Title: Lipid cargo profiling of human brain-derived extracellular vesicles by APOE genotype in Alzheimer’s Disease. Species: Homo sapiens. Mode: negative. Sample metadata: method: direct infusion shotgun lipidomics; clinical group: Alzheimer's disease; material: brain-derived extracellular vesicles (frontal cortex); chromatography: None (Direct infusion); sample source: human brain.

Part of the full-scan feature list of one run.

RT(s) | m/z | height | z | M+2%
18 | 917.624 | 6.4e4 | - | -
19 | 576.955 | 7.1e4 | - | -
19 | 793.560 | 6.8e4 | - | -
19 | 711.627 | 5.0e4 | - | -
21 | 664.349 | 5.3e4 | - | -
21 | 594.964 | 8.1e4 | - | -
21 | 584.953 | 7.4e4 | - | -
21 | 830.555 | 7.2e4 | - | -
21 | 578.347 | 6.2e4 | - | -
21 | 879.672 | 6.2e4 | - | -
21 | 805.504 | 6.1e4 | - | -
21 | 821.537 | 5.7e4 | - | -
21 | 653.493 | 4.5e4 | - | -
22 | 729.528 | 5.4e4 | - | -
22 | 763.511 | 6.7e4 | - | -
22 | 856.645 | 6.6e4 | - | -
22 | 813.586 | 6.3e4 | - | -
22 | 694.958 | 6.0e4 | - | -
23 | 728.515 | 7.4e4 | - | -
23 | 698.604 | 7.1e4 | - | -
23 | 772.514 | 7.1e4 | - | -
23 | 685.611 | 6.1e4 | - | -
23 | 737.512 | 6.1e4 | - | -
24 | 769.572 | 6.5e4 | - | -
24 | 842.935 | 6.0e4 | - | -
24 | 815.529 | 6.7e4 | - | -
24 | 724.530 | 5.9e4 | - | -
24 | 622.337 | 5.6e4 | - | -
25 | 592.950 | 5.9e4 | - | -
25 | 861.598 | 6.7e4 | - | -
25 | 657.365 | 5.3e4 | - | -
26 | 818.550 | 7.8e4 | - | -
26 | 754.517 | 7.0e4 | - | -
26 | 846.506 | 6.9e4 | - | -
26 | 661.548 | 6.8e4 | - | -
26 | 558.315 | 6.0e4 | - | -
26 | 578.276 | 6.0e4 | - | -
26 | 822.635 | 5.5e4 | - | -
26 | 772.536 | 5.4e4 | - | -
26 | 783.538 | 5.0e4 | - | -
26 | 621.358 | 5.9e4 | - | -
27 | 794.568 | 7.5e4 | - | -
28 | 582.380 | 6.2e4 | - | -
28 | 765.553 | 6.2e4 | - | -
28 | 872.532 | 6.1e4 | - | -
28 | 696.374 | 5.3e4 | - | -
28 | 809.533 | 7.8e4 | - | -
28 | 914.505 | 6.6e4 | - | -
29 | 660.555 | 6.4e4 | - | -
29 | 899.513 | 5.9e4 | - | -
29 | 694.958 | 6.0e4 | - | -
30 | 601.324 | 6.7e4 | - | -
30 | 668.380 | 6.8e4 | - | -
30 | 722.514 | 6.4e4 | - | -
31 | 601.462 | 5.0e4 | - | -
32 | 742.334 | 5.9e4 | - | -
33 | 828.505 | 8.0e4 | - | -
33 | 728.527 | 7.9e4 | - | -
33 | 635.337 | 7.7e4 | - | -
33 | 740.013 | 7.2e4 | - | -
33 | 813.513 | 7.1e4 | - | -
33 | 892.932 | 7.0e4 | - | -
33 | 754.518 | 6.9e4 | - | -
33 | 648.353 | 6.6e4 | - | -
33 | 815.529 | 5.9e4 | - | -
33 | 682.509 | 5.6e4 | - | -
33 | 557.322 | 7.4e4 | - | -
33 | 872.641 | 6.3e4 | - | -
34 | 620.358 | 6.9e4 | - | -
35 | 856.646 | 7.8e4 | - | -
35 | 752.502 | 7.8e4 | - | -
35 | 846.505 | 7.2e4 | - | -
35 | 727.530 | 6.3e4 | - | -
35 | 657.580 | 6.1e4 | - | -
35 | 870.948 | 6.0e4 | - | -
35 | 881.501 | 5.6e4 | - | -
36 | 781.574 | 8.2e4 | - | -
36 | 863.614 | 7.5e4 | - | -
36 | 788.584 | 6.3e4 | - | -
36 | 620.944 | 5.4e4 | - | -
36 | 709.442 | 5.3e4 | - | -
36 | 890.536 | 5.2e4 | - | -
36 | 949.568 | 8.1e4 | - | -
36 | 841.539 | 7.5e4 | - | -
36 | 860.657 | 7.4e4 | - | -
36 | 793.559 | 7.3e4 | - | -
36 | 874.584 | 7.2e4 | - | -
36 | 621.358 | 6.7e4 | - | -
36 | 868.501 | 6.5e4 | - | -
36 | 915.527 | 6.1e4 | - | -
36 | 886.511 | 5.7e4 | - | -
36 | 662.369 | 5.5e4 | - | -
36 | 813.586 | 5.1e4 | - | -
37 | 685.611 | 7.0e4 | - | -
37 | 608.321 | 7.8e4 | - | -
37 | 842.935 | 7.4e4 | - | -
37 | 821.537 | 6.6e4 | - | -
38 | 582.380 | 6.9e4 | - | -
38 | 912.567 | 5.4e4 | - | -
39 | 728.526 | 7.6e4 | - | -
39 | 819.520 | 5.2e4 | - | -
39 | 872.642 | 6.0e4 | - | -
40 | 828.539 | 7.4e4 | - | -
40 | 677.493 | 7.2e4 | - | -
40 | 597.361 | 5.9e4 | - | -
40 | 736.989 | 5.2e4 | - | -
40 | 877.656 | 6.9e4 | - | -
40 | 874.583 | 6.5e4 | - | -
40 | 638.368 | 5.6e4 | - | -
40 | 557.322 | 5.3e4 | - | -
40 | 729.528 | 5.0e4 | - | -
41 | 558.315 | 7.9e4 | - | -
41 | 898.545 | 7.3e4 | - | -
41 | 805.504 | 6.9e4 | - | -
41 | 810.494 | 6.7e4 | - | -
41 | 867.523 | 6.4e4 | - | -
41 | 830.630 | 6.1e4 | - | -
41 | 947.515 | 6.0e4 | - | -
41 | 659.948 | 7.8e4 | - | -
41 | 660.555 | 6.9e4 | - | -
41 | 860.532 | 6.0e4 | - | -
43 | 685.611 | 8.2e4 | - | -
43 | 799.534 | 7.6e4 | - | -
43 | 565.334 | 6.3e4 | - | -
43 | 837.625 | 6.2e4 | - | -
43 | 783.537 | 5.9e4 | - | -
43 | 622.373 | 7.3e4 | - | -
43 | 921.852 | 6.5e4 | - | -
43 | 772.515 | 6.4e4 | - | -
43 | 698.604 | 6.4e4 | - | -
43 | 674.368 | 6.3e4 | - | -
44 | 886.511 | 7.2e4 | - | -
44 | 622.337 | 6.3e4 | - | -
44 | 644.961 | 6.0e4 | - | -
44 | 930.536 | 5.6e4 | - | -
44 | 792.938 | 8.0e4 | - | -
44 | 703.508 | 6.4e4 | - | -
45 | 868.609 | 8.0e4 | - | -
45 | 868.500 | 8.0e4 | - | -
45 | 682.509 | 7.6e4 | - | -
45 | 709.443 | 7.5e4 | - | -
45 | 870.948 | 6.9e4 | - | -
45 | 773.554 | 6.5e4 | - | -
45 | 822.635 | 6.2e4 | - | -
45 | 838.598 | 5.5e4 | - | -
45 | 581.874 | 5.3e4 | - | -
46 | 805.544 | 7.0e4 | - | -
46 | 608.322 | 5.8e4 | - | -
47 | 736.488 | 6.9e4 | - | -
47 | 892.932 | 6.2e4 | - | -
47 | 657.580 | 4.9e4 | - | -
48 | 635.337 | 4.8e4 | - | -
48 | 668.380 | 7.4e4 | - | -
48 | 642.947 | 6.5e4 | - | -
49 | 762.507 | 8.1e4 | - | -
49 | 826.941 | 5.5e4 | - | -
49 | 968.946 | 5.3e4 | - | -
49 | 595.890 | 8.0e4 | - | -
49 | 559.954 | 7.6e4 | - | -
49 | 603.477 | 6.4e4 | - | -
49 | 899.513 | 4.9e4 | - | -
50 | 828.505 | 6.2e4 | - | -
50 | 576.955 | 5.3e4 | - | -
50 | 660.555 | 7.2e4 | - | -
50 | 890.671 | 7.2e4 | - | -
50 | 552.959 | 6.8e4 | - | -
50 | 578.276 | 6.7e4 | - | -
50 | 896.567 | 6.7e4 | - | -
50 | 608.321 | 5.9e4 | - | -
51 | 763.527 | 6.8e4 | - | -
51 | 698.974 | 5.3e4 | - | -
51 | 809.533 | 7.7e4 | - | -
51 | 581.373 | 7.1e4 | - | -
51 | 601.324 | 6.7e4 | - | -
52 | 874.584 | 5.9e4 | - | -
52 | 742.941 | 8.2e4 | - | -
52 | 582.380 | 6.6e4 | - | -
52 | 868.501 | 6.1e4 | - | -
52 | 949.568 | 5.8e4 | - | -
52 | 926.935 | 5.6e4 | - | -
52 | 810.494 | 5.5e4 | - | -
52 | 772.535 | 5.1e4 | - | -
53 | 661.548 | 5.7e4 | - | -
53 | 851.564 | 7.1e4 | - | -
53 | 854.556 | 5.6e4 | - | -
53 | 856.646 | 5.1e4 | - | -
53 | 914.541 | 4.9e4 | - | -
53 | 860.944 | 4.6e4 | - | -
54 | 805.544 | 6.5e4 | - | -
54 | 583.288 | 5.9e4 | - | -
54 | 902.544 | 5.8e4 | - | -
54 | 872.641 | 4.8e4 | - | -
54 | 594.882 | 4.7e4 | - | -
54 | 828.539 | 6.8e4 | - | -
54 | 727.475 | 5.9e4 | - | -
55 | 620.358 | 6.8e4 | - | -
55 | 914.506 | 6.8e4 | - | -
56 | 842.935 | 7.5e4 | - | -
56 | 851.529 | 6.7e4 | - | -
56 | 722.514 | 6.3e4 | - | -
